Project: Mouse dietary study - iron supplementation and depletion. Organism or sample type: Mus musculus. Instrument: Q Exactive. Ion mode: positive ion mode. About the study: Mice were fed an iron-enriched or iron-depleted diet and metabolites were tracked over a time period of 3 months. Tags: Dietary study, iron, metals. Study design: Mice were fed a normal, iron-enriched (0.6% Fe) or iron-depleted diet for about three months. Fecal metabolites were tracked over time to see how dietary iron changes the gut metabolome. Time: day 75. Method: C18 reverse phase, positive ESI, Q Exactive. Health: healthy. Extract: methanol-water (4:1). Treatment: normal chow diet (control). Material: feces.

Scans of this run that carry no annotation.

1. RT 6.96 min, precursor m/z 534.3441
110.875 1
194.935 3
241.049 1
262.923 4
326.211 4
338.977 2
344.222 24
362.233 100
411.221 3
429.232 11
447.242 44
451.702 1
465.185 3
465.253 87
483.264 13
488.266 3
493.248 3
511.254 3
534.341 24

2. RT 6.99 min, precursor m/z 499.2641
75.027 1
90.977 21
133.017 1
133.132 1
146.970 1
158.965 3
200.946 1
226.952 2
310.126 2
431.277 29
431.336 1
435.248 1
453.122 1
453.259 100
453.325 2

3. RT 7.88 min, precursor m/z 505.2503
90.977 17
113.107 2
190.962 2
310.216 2
391.177 4
411.831 3
437.264 100
456.160 2
505.250 24

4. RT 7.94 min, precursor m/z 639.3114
202.084 4
210.050 6
211.058 7
212.066 28
224.066 100
269.862 2
313.153 19
315.169 12
335.103 2
335.134 94
335.175 4
337.150 27
347.135 27
349.149 4
424.324 3
435.246 7
470.407 3
619.305 8
629.850 3
639.310 34

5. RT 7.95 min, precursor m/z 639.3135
210.049 3
211.058 7
212.066 29
224.066 100
241.070 2
310.174 2
310.205 3
313.153 19
315.169 10
335.103 2
335.134 89
337.150 29
347.135 31
349.151 5
384.765 2
435.247 2
511.725 2
512.225 3
530.603 2
619.306 5
639.313 39

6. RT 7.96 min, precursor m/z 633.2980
146.857 4
172.050 4
224.060 21
236.059 5
240.055 5
329.115 23
331.134 6
345.269 5
347.128 100
349.144 56
352.709 4
359.127 8
365.138 21
367.155 16
383.132 6
385.145 6
454.202 11
508.215 37
633.295 60

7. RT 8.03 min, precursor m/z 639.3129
107.911 2
210.051 5
211.058 6
212.066 30
224.066 98
313.152 25
315.168 12
335.134 100
337.150 31
347.135 31
349.147 4
371.790 2
435.248 10
504.103 2
514.221 4
583.477 2
619.304 7
632.496 2
639.313 35

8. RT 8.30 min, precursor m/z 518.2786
310.229 5
316.989 4
395.223 18
413.237 75
431.248 100
446.235 4
449.258 96
467.269 73
477.252 17
495.264 48
500.343 7
518.279 7

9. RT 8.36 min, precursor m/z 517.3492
181.923 1
244.233 1
310.242 2
405.923 2
430.236 6
448.246 17
466.259 11
499.342 11
517.351 100

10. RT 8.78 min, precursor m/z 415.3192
81.071 23
83.086 11
95.086 35
105.070 11
107.086 14
109.102 20
119.086 100
121.101 21
133.102 15
135.117 27
147.117 20
149.133 25
159.117 11
161.133 34
163.148 14
173.132 9
175.149 23
189.164 25
201.164 22
203.180 19
215.179 36
229.195 9
243.210 12
257.227 14
305.210 9
333.244 12
397.311 17
415.314 96

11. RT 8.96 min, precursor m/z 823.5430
96.130 3
105.978 3
230.243 3
310.211 4
323.910 3
395.224 9
413.236 49
431.247 71
449.258 100
467.268 10
469.407 4
472.269 6
823.540 62

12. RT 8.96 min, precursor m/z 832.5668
81.071 1
85.102 1
97.102 1
109.102 1
155.011 4
198.053 1
216.064 1
268.264 5
299.258 100
363.223 1
376.838 1
379.225 5
422.266 22
438.266 3
439.270 2
440.278 30
775.571 1

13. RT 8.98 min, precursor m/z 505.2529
195.004 2
260.258 1
310.240 1
437.264 100
505.251 14

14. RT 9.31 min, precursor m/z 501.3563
91.879 1
177.819 1
310.173 1
310.203 1
332.210 1
343.264 1
445.262 1
483.274 1
483.345 31
501.355 100

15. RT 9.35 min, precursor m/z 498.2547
88.040 1
95.086 2
98.985 1
104.107 2
124.938 8
135.117 1
155.011 2
167.980 28
184.073 3
185.077 1
185.990 3
216.985 2
234.997 2
310.193 1
313.274 3
326.277 10
437.204 100
437.267 1
452.281 2
455.215 3
498.256 36

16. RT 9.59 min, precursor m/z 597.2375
164.930 2
198.974 71
218.023 2
236.204 1
243.233 1
246.168 2
310.208 2
437.204 100
437.250 1
444.771 2
511.240 2
529.252 81

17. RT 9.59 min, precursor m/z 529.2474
124.937 2
198.974 73
214.990 2
216.985 1
437.204 100
437.260 4
437.289 3
511.230 2

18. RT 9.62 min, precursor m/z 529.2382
104.107 3
121.058 2
124.938 3
138.158 1
142.027 2
198.975 75
214.990 1
234.998 2
275.223 1
301.272 2
310.199 2
340.293 3
357.060 2
378.705 2
437.142 3
437.204 100
437.249 1
470.270 4
511.239 2

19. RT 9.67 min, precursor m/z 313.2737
81.070 15
83.086 14
85.102 16
91.922 5
95.086 19
97.101 8
98.889 5
109.102 17
123.117 6
192.818 6
192.911 7
248.901 5
257.247 8
266.912 7
277.219 7
313.273 100

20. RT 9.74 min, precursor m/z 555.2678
124.938 5
198.974 77
214.989 1
216.985 2
463.220 100
487.376 4
509.359 2
537.257 2
555.267 37

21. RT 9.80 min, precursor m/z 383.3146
75.909 3
81.071 4
147.118 6
161.133 4
207.759 3
255.212 4
365.322 7
383.315 100

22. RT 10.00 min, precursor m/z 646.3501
76.088 2
90.038 2
125.045 3
126.145 2
145.850 2
148.961 2
182.042 4
211.069 10
240.002 2
310.207 3
327.106 3
340.112 8
356.090 5
374.101 7
465.686 2
470.367 14
628.337 8
646.349 100

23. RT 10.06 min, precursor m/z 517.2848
91.925 2
115.037 2
138.072 2
176.992 46
195.003 23
219.063 3
251.029 40
261.197 2
321.279 10
337.273 4
363.285 4
425.243 13
443.257 2
484.355 12
499.277 3
499.340 11
517.289 100

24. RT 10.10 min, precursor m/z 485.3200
98.985 2
187.037 75
313.274 3
321.277 100
485.324 90

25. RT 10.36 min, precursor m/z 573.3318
91.924 1
112.037 1
120.966 8
158.025 3
164.009 15
193.881 1
195.051 1
196.059 1
200.952 1
205.059 2
210.062 1
223.070 1
237.085 1
242.046 3
254.088 1
257.057 3
267.096 5
281.057 1
283.072 2
299.068 2
300.075 1
301.082 10
482.275 1
527.592 1
529.307 5
532.352 1
555.321 2
573.333 100

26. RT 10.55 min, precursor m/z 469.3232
104.992 4
155.010 3
166.832 2
170.807 2
187.037 12
188.070 6
360.217 9
401.243 3
425.339 26
443.350 28
451.313 5
469.324 100

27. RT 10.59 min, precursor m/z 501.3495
76.928 2
91.920 4
91.925 4
134.978 2
169.865 2
173.059 3
175.074 4
196.880 2
219.063 18
305.282 3
321.277 4
439.350 2
457.367 4
468.360 32
483.346 26
501.355 100

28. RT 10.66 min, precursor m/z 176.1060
82.053 6
93.045 4
94.053 13
95.061 3
96.045 1
108.069 4
109.040 2
120.056 1
126.043 1
134.072 43
135.079 100
136.074 3
136.087 1
149.082 1
153.090 4
161.083 1
176.106 44

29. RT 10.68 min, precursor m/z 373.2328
81.071 1
90.977 3
91.922 2
95.086 1
104.993 17
119.008 89
125.014 1
192.146 1
299.197 6
313.211 2
327.228 2
373.233 100

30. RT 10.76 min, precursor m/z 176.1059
82.053 7
93.045 4
94.053 14
95.061 4
96.045 1
108.069 5
109.040 2
120.056 1
134.071 43
135.079 100
136.074 2
136.087 1
149.082 1
153.090 4
161.082 2
176.106 40

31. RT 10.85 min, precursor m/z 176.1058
82.053 7
93.045 4
94.053 14
95.061 4
96.045 1
108.069 5
109.040 2
120.056 2
134.071 45
135.079 100
136.074 2
136.087 1
149.082 1
153.090 4
161.082 2
176.106 41

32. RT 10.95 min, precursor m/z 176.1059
82.053 7
93.045 4
94.053 15
95.061 4
96.045 1
108.069 5
109.040 2
120.056 2
134.071 46
135.079 100
136.074 2
136.087 1
149.082 1
153.090 4
161.082 2
176.106 43

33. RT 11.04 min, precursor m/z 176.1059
82.053 8
93.045 4
94.053 15
95.061 4
96.045 1
108.069 5
109.040 2
120.056 2
134.071 46
135.079 100
136.074 2
136.087 1
149.082 1
153.090 3
161.082 2
176.106 41

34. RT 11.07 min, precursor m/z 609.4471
77.022 1
91.922 2
117.032 2
155.175 2
165.089 2
201.125 2
217.121 6
231.137 7
245.152 2
259.131 2
273.147 3
287.163 6
297.299 2
316.201 22
330.217 29
330.254 2
365.153 2
374.745 2
555.475 2
609.449 100

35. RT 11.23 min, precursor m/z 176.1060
82.053 6
93.045 4
94.053 14
95.061 3
96.045 1
108.069 4
109.040 2
120.056 1
134.071 44
135.079 100
136.074 2
136.087 1
149.082 1
153.090 4
161.082 2
176.106 42

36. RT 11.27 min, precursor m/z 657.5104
195.100 4
235.131 10
255.820 2
308.722 2
310.215 2
331.227 2
331.853 2
395.138 2
424.386 2
445.366 14
482.171 2
485.398 8
517.387 5
531.590 2
557.421 3
657.508 100

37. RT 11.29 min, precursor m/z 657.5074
95.087 2
97.066 2
116.110 2
195.100 4
235.130 12
279.081 2
317.210 3
331.227 3
419.133 3
445.364 15
485.400 8
517.387 3
557.421 9
583.476 2
657.510 100

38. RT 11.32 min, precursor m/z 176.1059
82.053 6
93.045 4
94.053 13
95.061 3
96.045 1
108.069 4
109.040 3
120.056 1
134.071 43
135.079 100
136.074 1
136.087 1
153.090 4
161.082 1
176.106 41

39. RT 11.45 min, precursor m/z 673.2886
90.977 1
91.921 2
104.993 34
409.303 5
469.257 2
469.327 100
537.313 6
605.299 2

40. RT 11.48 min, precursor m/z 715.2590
90.977 4
104.993 31
158.964 3
161.958 1
216.205 1
222.779 1
226.951 1
278.827 1
310.146 2
383.288 5
443.311 100
446.799 1
511.297 11
579.284 4

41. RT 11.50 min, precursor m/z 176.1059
82.053 7
93.045 5
94.053 16
95.061 4
96.045 1
108.069 5
109.040 2
120.056 1
134.071 46
135.079 100
136.074 2
136.087 1
153.090 3
161.082 1
176.106 40

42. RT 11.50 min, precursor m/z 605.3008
77.040 1
81.070 3
90.977 2
92.924 1
95.086 3
104.993 43
128.954 3
158.965 3
168.819 2
217.081 5
226.952 3
409.307 5
469.227 2
469.327 100
469.396 3
534.215 2
537.312 2

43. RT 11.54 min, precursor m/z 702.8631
90.977 41
158.964 52
226.952 100
294.939 7
310.206 1
362.927 17
430.913 5
475.782 1

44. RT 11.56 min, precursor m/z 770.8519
90.977 41
91.924 2
109.005 1
124.835 1
158.964 54
226.952 100
294.939 5
362.927 23
395.743 2
430.914 10
677.325 1

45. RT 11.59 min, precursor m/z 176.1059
82.053 6
93.045 4
94.053 15
95.061 3
96.045 1
108.069 5
109.040 2
120.056 1
134.072 44
135.079 100
136.074 2
136.087 1
153.090 4
161.082 1
176.106 41

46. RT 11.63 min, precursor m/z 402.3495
81.070 1
83.086 2
85.102 1
97.102 2
108.057 1
109.065 1
111.117 1
121.065 2
123.044 1
136.052 17
137.060 40
138.068 25
149.060 2
149.096 2
150.068 11
151.075 1
159.080 1
163.076 7
177.091 54
178.098 1
191.107 4
192.114 2
206.130 1
276.211 1
359.295 1
402.350 100

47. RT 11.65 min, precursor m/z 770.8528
90.977 34
143.032 1
158.964 50
226.952 100
294.939 5
362.883 1
362.927 21
430.915 9
689.954 1
749.543 1

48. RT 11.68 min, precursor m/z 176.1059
82.053 6
93.045 4
94.053 14
95.061 3
96.045 1
108.069 5
109.040 2
120.056 1
134.071 44
135.079 100
136.074 2
136.087 1
149.082 1
153.090 4
161.082 2
176.106 41

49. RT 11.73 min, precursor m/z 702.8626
90.977 40
158.964 50
226.952 100
294.939 7
362.927 21
430.916 4
594.927 1

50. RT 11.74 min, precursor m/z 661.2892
76.107 1
104.993 27
112.086 1
119.008 3
208.210 2
304.816 2
325.306 2
397.308 4
457.327 100
457.379 1
525.314 10
593.298 3

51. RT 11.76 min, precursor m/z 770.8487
90.977 31
91.924 2
118.114 1
158.964 48
226.952 100
229.898 1
294.939 6
362.926 20
430.914 10
